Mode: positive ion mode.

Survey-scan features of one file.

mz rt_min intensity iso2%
656.620 17.20 5.7e1 -
524.523 17.20 5.7e1 -
571.494 17.20 3.8e1 -
406.333 17.20 3.4e1 -
675.673 17.20 3.3e1 -
421.344 17.20 3.0e1 -
485.383 17.20 2.1e1 -
261.135 17.20 1.4e1 -
136.026 17.20 1.2e1 -
672.644 17.21 6.0e1 -
630.590 17.21 5.9e1 -
540.546 17.21 5.3e1 -
598.537 17.21 3.1e1 -
611.536 17.21 2.7e1 -
702.421 17.21 2.7e1 -
746.557 17.21 2.2e1 -
439.401 17.21 1.5e1 -
591.574 17.22 6.1e1 -
357.269 17.22 4.1e1 -
641.591 17.22 4.1e1 -
570.487 17.22 3.9e1 -
679.703 17.22 3.1e1 -
438.394 17.22 2.8e1 -
415.306 17.22 2.7e1 -
542.456 17.22 2.4e1 -
490.433 17.22 1.5e1 -
414.280 17.22 1.4e1 -
654.620 17.23 5.4e1 -
669.623 17.23 4.7e1 -
539.533 17.23 4.6e1 -
443.335 17.23 4.5e1 -
584.517 17.23 3.1e1 -
424.364 17.23 1.8e1 -
761.599 17.23 1.8e1 -
642.596 17.23 6.0e1 -
614.558 17.23 5.8e1 -
549.518 17.23 5.4e1 -
637.639 17.23 5.2e1 -
534.506 17.23 5.1e1 -
712.675 17.23 3.8e1 -
557.486 17.23 3.3e1 -
600.546 17.24 5.5e1 -
547.501 17.24 4.4e1 -
691.701 17.24 3.8e1 -
710.678 17.24 3.4e1 -
521.486 17.24 3.1e1 -
503.418 17.24 2.2e1 -
399.319 17.25 5.7e1 -
563.530 17.25 5.6e1 -
535.503 17.25 4.7e1 -
419.328 17.25 3.9e1 -
719.543 17.25 3.4e1 -
685.648 17.25 3.3e1 -
556.480 17.25 2.8e1 -
129.994 17.25 2.6e1 -
452.402 17.25 2.4e1 -
659.625 17.26 6.1e1 -
702.697 17.26 5.4e1 -
583.597 17.26 5.4e1 -
651.648 17.26 5.1e1 -
413.278 17.26 4.1e1 -
520.490 17.26 3.7e1 -
385.302 17.26 3.3e1 -
443.344 17.27 5.2e1 -
445.331 17.27 3.5e1 -
570.606 17.27 3.4e1 -
717.712 17.27 2.9e1 -
544.494 17.27 2.9e1 -
529.437 17.27 2.6e1 -
699.240 17.27 2.3e1 -
495.478 17.27 1.9e1 -
341.275 17.27 1.9e1 -
687.214 17.27 1.7e1 -
700.216 17.27 1.5e1 -
407.339 17.27 1.4e1 -
773.764 17.27 1.3e1 -
561.528 17.28 4.4e1 -
498.503 17.28 3.3e1 -
149.024 17.28 1.1e1 -
537.518 17.28 4.8e1 -
525.526 17.28 4.2e1 -
615.558 17.29 6.0e1 -
688.678 17.29 5.6e1 -
565.553 17.29 5.3e1 -
706.720 17.29 5.1e1 -
551.542 17.29 4.5e1 -
508.480 17.29 4.2e1 -
734.724 17.29 4.1e1 -
406.341 17.29 3.4e1 -
575.529 17.30 6.1e1 -
563.540 17.30 5.4e1 -
684.656 17.30 4.3e1 -
670.634 17.30 3.7e1 -
273.178 17.30 3.3e1 -
558.509 17.30 3.3e1 -
421.343 17.30 3.1e1 -
496.490 17.30 3.0e1 -
355.289 17.30 2.7e1 -
539.540 17.31 4.9e1 -
643.592 17.31 4.7e1 -
611.628 17.31 4.4e1 -
599.530 17.31 4.3e1 -
675.652 17.31 4.2e1 -
585.511 17.31 4.2e1 -
521.493 17.31 4.0e1 -
111.022 17.31 1.6e1 -
739.672 17.31 1.4e1 -
567.568 17.32 5.4e1 -
627.568 17.32 4.4e1 -
357.270 17.32 4.3e1 -
613.545 17.32 4.0e1 -
559.499 17.32 4.0e1 -
545.494 17.32 3.8e1 -
584.616 17.32 3.7e1 -
487.373 17.32 3.5e1 -
523.504 17.32 3.5e1 -
683.611 17.32 3.4e1 -
661.641 17.33 5.8e1 -
704.694 17.33 5.2e1 -
687.645 17.33 3.6e1 -
726.682 17.33 3.3e1 -
724.692 17.33 3.3e1 -
542.573 17.33 2.9e1 -
684.222 17.33 2.4e1 -
775.770 17.33 1.3e1 -
629.577 17.34 5.3e1 -
669.608 17.34 4.4e1 -
495.467 17.34 2.5e1 -
380.340 17.34 2.0e1 -
656.611 17.34 5.4e1 -
508.492 17.34 5.0e1 -
546.507 17.34 4.5e1 -
525.509 17.34 3.3e1 -
339.356 17.34 2.3e1 -
619.452 17.34 2.1e1 -
670.623 17.35 5.5e1 -
265.967 17.35 2.5e1 -
549.520 17.36 5.3e1 -
597.630 17.36 4.5e1 -
385.296 17.36 3.8e1 -
520.493 17.36 3.7e1 -
519.461 17.36 3.3e1 -
441.311 17.36 2.8e1 -
494.478 17.37 3.0e1 -
575.540 17.38 5.9e1 -
510.508 17.38 5.0e1 -
704.705 17.38 4.9e1 -
526.534 17.38 4.7e1 -
637.529 17.38 2.0e1 -
601.548 17.39 5.0e1 -
626.566 17.39 4.2e1 -
547.509 17.39 4.1e1 -
357.266 17.39 4.1e1 -
391.291 17.39 2.7e1 -
464.439 17.39 1.3e1 -
629.581 17.39 5.7e1 -
553.552 17.39 5.1e1 -
541.559 17.39 3.7e1 -
571.494 17.39 3.0e1 -
484.489 17.39 2.7e1 -
473.364 17.39 2.3e1 -
452.399 17.39 2.1e1 -
821.580 17.39 2.0e1 -
861.693 17.39 1.5e1 -
627.577 17.40 5.4e1 -
600.543 17.40 5.0e1 -
586.540 17.40 4.5e1 -
443.337 17.40 3.5e1 -
543.474 17.40 2.1e1 -
480.461 17.40 1.9e1 -
688.661 17.41 6.0e1 -
656.621 17.41 5.4e1 -
512.521 17.41 4.7e1 -
598.629 17.41 3.8e1 -
556.462 17.41 2.2e1 -
475.403 17.41 1.8e1 -
459.371 17.41 1.6e1 -
105.958 17.41 1.4e1 -
663.665 17.42 5.7e1 -
563.536 17.42 5.4e1 -
615.555 17.42 5.3e1 -
655.604 17.42 4.1e1 -
531.461 17.42 3.5e1 -
445.328 17.42 3.2e1 -
506.478 17.42 2.8e1 -
681.715 17.42 2.6e1 -
489.347 17.42 2.5e1 -
504.458 17.42 2.2e1 -
647.630 17.43 6.1e1 -
668.650 17.43 5.8e1 -
617.591 17.43 5.3e1 -
706.718 17.43 5.2e1 -
732.705 17.43 4.4e1 -
509.493 17.43 3.2e1 -
102.094 17.43 2.6e1 -
505.458 17.43 2.1e1 -
380.351 17.43 2.0e1 -
742.507 17.43 1.9e1 -
759.645 17.43 1.5e1 -
524.527 17.44 5.8e1 -
572.513 17.44 5.1e1 -
556.581 17.44 3.8e1 -
445.317 17.44 3.4e1 -
393.307 17.44 2.1e1 -
670.618 17.45 4.5e1 -
597.613 17.45 3.6e1 -
558.500 17.45 3.6e1 -
217.109 17.45 3.5e1 -
710.671 17.45 3.2e1 -
685.631 17.45 3.0e1 -
273.170 17.45 2.5e1 -
519.471 17.45 2.1e1 -
339.343 17.45 1.9e1 -
124.088 17.45 1.4e1 -
112.089 17.45 1.3e1 -
560.521 17.45 5.8e1 -
686.662 17.45 5.5e1 -
551.533 17.45 4.2e1 -
357.270 17.45 4.0e1 -
663.463 17.45 3.9e1 -
547.495 17.45 3.6e1 -
759.743 17.45 2.2e1 -
499.515 17.45 1.2e1 -
601.546 17.46 5.3e1 -
549.514 17.46 4.9e1 -
677.671 17.46 4.8e1 -
640.577 17.46 4.0e1 -
747.558 17.46 2.6e1 -
226.960 17.46 2.5e1 -
410.359 17.46 1.3e1 -
617.577 17.47 6.0e1 -
659.613 17.47 4.8e1 -
764.555 17.47 4.6e1 -
401.295 17.47 4.3e1 -
496.476 17.47 3.9e1 -
685.646 17.47 3.7e1 -
689.549 17.47 2.1e1 -
575.410 17.47 1.6e1 -
136.028 17.47 1.5e1 -
331.210 17.47 1.0e1 -
524.519 17.48 5.3e1 -
661.654 17.48 5.0e1 -
665.667 17.48 4.5e1 -
732.743 17.48 3.6e1 -
533.487 17.48 3.4e1 -
587.535 17.49 4.7e1 -
691.673 17.49 4.5e1 -
657.601 17.49 4.0e1 -
570.496 17.49 2.8e1 -
738.677 17.49 2.8e1 -
480.452 17.49 2.7e1 -
380.341 17.49 2.0e1 -
481.458 17.49 1.6e1 -
633.622 17.50 6.2e1 -
684.635 17.50 4.9e1 -
532.499 17.50 3.7e1 -
614.565 17.50 5.8e1 -
553.558 17.50 5.0e1 -
539.533 17.50 4.1e1 -
525.525 17.50 3.9e1 -
498.504 17.50 2.8e1 -
355.297 17.50 1.6e1 -
508.485 17.51 5.3e1 -
535.506 17.51 4.3e1 -
669.620 17.51 4.3e1 -
597.526 17.51 3.8e1 -
565.548 17.52 6.1e1 -
577.547 17.52 5.9e1 -
750.543 17.52 5.8e1 -
509.491 17.52 3.3e1 -
723.622 17.52 1.9e1 -
357.266 17.53 5.1e1 -
549.522 17.53 4.8e1 -
570.600 17.53 4.1e1 -
563.533 17.54 5.6e1 -
657.609 17.54 4.9e1 -
586.533 17.54 4.7e1 -
385.303 17.54 3.6e1 -
708.522 17.54 3.6e1 -
492.453 17.54 3.3e1 -
498.511 17.54 2.9e1 -
371.293 17.54 2.4e1 -
425.370 17.54 2.2e1 -
514.536 17.54 2.0e1 -
675.650 17.55 4.4e1 -
537.523 17.55 4.1e1 -
627.581 17.55 3.7e1 -
543.455 17.55 2.9e1 -
466.425 17.55 2.2e1 -
565.558 17.56 5.9e1 -
704.704 17.56 5.3e1 -
546.502 17.56 5.2e1 -
751.540 17.56 4.4e1 -
518.479 17.56 2.7e1 -
341.276 17.56 2.5e1 -
711.688 17.56 2.5e1 -
583.483 17.56 2.1e1 -
732.721 17.56 5.8e1 -
429.328 17.56 3.2e1 -
717.704 17.56 3.2e1 -
136.025 17.56 2.3e1 -
754.660 17.56 2.2e1 -
723.760 17.56 1.7e1 -
500.525 17.56 1.7e1 -
477.424 17.56 1.1e1 -
128.146 17.57 6.1e1 -
601.554 17.57 5.6e1 -
585.505 17.57 3.7e1 -
129.989 17.58 2.6e1 -
359.241 17.58 1.3e1 -
476.441 17.58 1.1e1 -
613.552 17.59 4.0e1 -
609.624 17.60 4.9e1 -
561.516 17.60 4.7e1 -
710.672 17.60 4.4e1 -
667.618 17.60 3.8e1 -
429.319 17.60 3.0e1 -
709.515 17.60 1.4e1 -
338.345 17.61 5.8e1 -
672.639 17.61 4.8e1 -
141.141 17.61 4.8e1 -
647.634 17.61 4.7e1 -
357.271 17.61 3.9e1 -
525.533 17.61 3.3e1 -
744.719 17.61 3.2e1 -
509.485 17.61 2.8e1 -
102.094 17.61 2.2e1 -
695.736 17.61 2.0e1 -
129.993 17.61 4.3e1 -
487.381 17.61 2.9e1 -
158.967 17.62 6.0e1 -
696.679 17.62 4.8e1 -
549.526 17.62 4.4e1 -
545.486 17.62 3.4e1 -
705.704 17.62 3.1e1 -
543.467 17.62 2.5e1 -
570.482 17.62 2.2e1 -
530.849 17.62 1.8e1 -
637.638 17.63 5.7e1 -
708.708 17.63 5.5e1 -
698.653 17.63 4.6e1 -
401.302 17.63 3.7e1 -
518.464 17.63 3.5e1 -
584.605 17.63 3.0e1 -
446.895 17.63 1.3e1 -
129.990 17.64 3.8e1 -
683.634 17.64 3.5e1 -
489.343 17.64 3.2e1 -
558.502 17.64 3.2e1 -
752.717 17.64 1.9e1 -
782.721 17.64 1.8e1 -
598.636 17.65 3.5e1 -
506.467 17.65 3.3e1 -
725.707 17.65 1.8e1 -
688.659 17.66 6.0e1 -
524.529 17.66 5.3e1 -
614.568 17.66 5.1e1 -
572.516 17.66 4.2e1 -
535.504 17.66 3.7e1 -
512.520 17.66 3.6e1 -
541.551 17.66 3.4e1 -
443.349 17.66 3.0e1 -
313.246 17.66 2.7e1 -
494.478 17.66 2.4e1 -
407.348 17.66 1.7e1 -
657.608 17.67 5.2e1 -
430.922 17.67 4.8e1 -
573.515 17.67 4.3e1 -
533.473 17.67 4.1e1 -
754.710 17.67 2.9e1 -
406.336 17.67 2.8e1 -
469.940 17.67 2.4e1 -
764.558 17.67 2.2e1 -
135.007 17.67 1.7e1 -
786.773 17.67 1.6e1 -
611.637 17.67 4.2e1 -
521.488 17.67 4.2e1 -
273.171 17.67 2.2e1 -
566.908 17.67 1.7e1 -
613.562 17.68 5.5e1 -
627.568 17.68 4.7e1 -
661.634 17.68 4.6e1 -
539.542 17.68 4.5e1 -
684.642 17.68 4.5e1 -
371.276 17.68 2.9e1 -
694.504 17.68 2.3e1 -
401.953 17.68 2.0e1 -
600.552 17.69 5.8e1 -
629.587 17.69 5.2e1 -
546.508 17.69 4.3e1 -
533.484 17.69 3.4e1 -
742.708 17.69 3.0e1 -
528.430 17.69 2.9e1 -
543.461 17.69 2.3e1 -
527.549 17.69 2.3e1 -
729.652 17.69 2.2e1 -
601.545 17.70 6.0e1 -
647.634 17.70 5.3e1 -
399.308 17.70 2.4e1 -
766.736 17.70 1.9e1 -
